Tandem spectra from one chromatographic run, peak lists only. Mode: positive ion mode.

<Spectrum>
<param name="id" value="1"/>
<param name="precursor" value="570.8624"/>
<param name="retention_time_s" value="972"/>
<mz_array>177.036 281.244 283.224 309.321 323.293 327.217 371.195 372.203 415.259 429.303 551.432 551.630 552.078 552.406 552.667 553.339 554.372 554.898 555.247</mz_array>
<intensity_array>5 18 11 31 56 6 100 15 5 5 10 5 5 8 5 87 36 5 13</intensity_array>
</Spectrum>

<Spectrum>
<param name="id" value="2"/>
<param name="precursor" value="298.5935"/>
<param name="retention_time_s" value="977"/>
<mz_array>131.053 133.053 140.096 150.147 153.082 178.116 183.114 187.053 206.959 217.085 239.063 252.022 252.771 252.993 257.052 262.985 265.104 270.272 271.242 279.187 280.084 281.023</mz_array>
<intensity_array>18 51 19 47 9 31 60 16 18 16 100 34 11 12 7 22 19 12 74 74 34 87</intensity_array>
</Spectrum>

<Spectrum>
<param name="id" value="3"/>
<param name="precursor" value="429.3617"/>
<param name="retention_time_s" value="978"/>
<mz_array>309.323 310.245 311.300 393.344 409.381 410.355 411.124 411.341 413.251</mz_array>
<intensity_array>71 14 100 5 10 16 7 6 8</intensity_array>
</Spectrum>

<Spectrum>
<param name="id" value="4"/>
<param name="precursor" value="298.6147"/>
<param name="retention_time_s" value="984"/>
<mz_array>103.113 109.115 139.115 164.048 179.022 206.801 225.208 228.209 242.240 249.241 250.741 251.303 252.798 253.051 254.052 254.312 255.051 269.022 279.147 279.896 280.866 281.191</mz_array>
<intensity_array>16 23 11 5 10 7 7 14 48 75 40 4 5 46 5 69 13 27 59 5 37 100</intensity_array>
</Spectrum>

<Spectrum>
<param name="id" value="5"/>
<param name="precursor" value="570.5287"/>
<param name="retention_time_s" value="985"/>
<mz_array>177.127 271.093 283.145 309.245 323.338 371.192 372.203 551.371 552.173 552.833 553.353 554.303 555.389</mz_array>
<intensity_array>7 4 6 6 38 100 19 5 6 9 80 23 8</intensity_array>
</Spectrum>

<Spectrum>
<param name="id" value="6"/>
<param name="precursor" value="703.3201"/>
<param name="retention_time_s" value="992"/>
<mz_array>271.265 418.131 419.124 429.056 453.055 459.764 467.681 503.303 563.425 569.362 570.313 609.361 618.241 627.366 633.652 649.553 684.417 685.369 686.409 690.121 694.218 701.493</mz_array>
<intensity_array>25 22 33 22 21 35 34 73 27 71 27 26 24 24 27 24 100 57 32 55 52 93</intensity_array>
</Spectrum>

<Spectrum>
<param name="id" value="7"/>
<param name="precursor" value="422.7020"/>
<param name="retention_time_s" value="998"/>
<mz_array>134.117 148.121 239.158 296.203 322.237 323.229 336.265 337.264 338.262 350.225 351.229 405.314 406.324 407.344</mz_array>
<intensity_array>32 10 4 7 9 4 100 39 7 6 7 23 6 5</intensity_array>
</Spectrum>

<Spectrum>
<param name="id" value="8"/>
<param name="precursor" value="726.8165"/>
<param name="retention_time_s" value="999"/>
<mz_array>251.065 291.188 436.397 455.054 467.711 513.236 527.352 527.770 533.778 543.357 555.348 561.279 562.399 569.390 609.357 619.534 663.337 679.410 680.248 681.380 682.358 707.289</mz_array>
<intensity_array>7 6 5 5 5 8 5 4 5 9 4 6 6 7 8 5 6 8 6 100 33 7</intensity_array>
</Spectrum>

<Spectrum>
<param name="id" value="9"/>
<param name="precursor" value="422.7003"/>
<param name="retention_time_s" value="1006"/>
<mz_array>134.090 148.133 239.087 322.225 336.273 337.262 350.246 351.251 405.289 406.234 407.284</mz_array>
<intensity_array>14 12 5 8 100 35 10 6 13 4 6</intensity_array>
</Spectrum>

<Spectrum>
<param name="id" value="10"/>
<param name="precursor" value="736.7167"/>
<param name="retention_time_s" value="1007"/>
<mz_array>236.157 259.281 276.301 277.258 280.292 376.336 394.329 456.343 457.390 474.386 480.351 481.370 498.389 510.602 538.504 539.492 556.468 557.457 558.556 559.539 574.496 575.352</mz_array>
<intensity_array>13 11 20 8 18 11 8 56 16 30 30 8 13 12 100 45 79 26 31 10 30 9</intensity_array>
</Spectrum>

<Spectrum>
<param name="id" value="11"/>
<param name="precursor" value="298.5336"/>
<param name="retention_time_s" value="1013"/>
<mz_array>100.077 133.023 141.991 146.991 164.178 170.022 176.116 195.115 198.957 199.212 203.115 219.084 223.146 230.960 233.240 243.083 252.982 254.116 261.175 268.178 279.163 281.007</mz_array>
<intensity_array>81 24 100 35 39 88 9 19 18 57 42 53 49 95 38 23 88 17 71 21 90 47</intensity_array>
</Spectrum>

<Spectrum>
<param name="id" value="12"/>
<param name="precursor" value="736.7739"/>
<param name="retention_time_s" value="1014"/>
<mz_array>236.141 259.246 276.258 456.375 457.347 474.379 475.492 480.375 481.364 498.391 538.562 539.450 556.483 557.537 558.578 574.213 574.477 575.377</mz_array>
<intensity_array>19 7 10 100 30 40 8 51 17 13 30 14 23 10 8 5 13 4</intensity_array>
</Spectrum>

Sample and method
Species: Fungi
Mass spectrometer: amaZon X
Study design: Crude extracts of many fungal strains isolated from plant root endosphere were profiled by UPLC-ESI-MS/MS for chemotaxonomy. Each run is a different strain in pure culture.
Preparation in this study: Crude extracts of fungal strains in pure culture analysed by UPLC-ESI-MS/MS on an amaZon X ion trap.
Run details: material: crude extract of pure fungal culture; method: UPLC-ESI-MS/MS, amaZon X; setting: root endosphere isolate
Title: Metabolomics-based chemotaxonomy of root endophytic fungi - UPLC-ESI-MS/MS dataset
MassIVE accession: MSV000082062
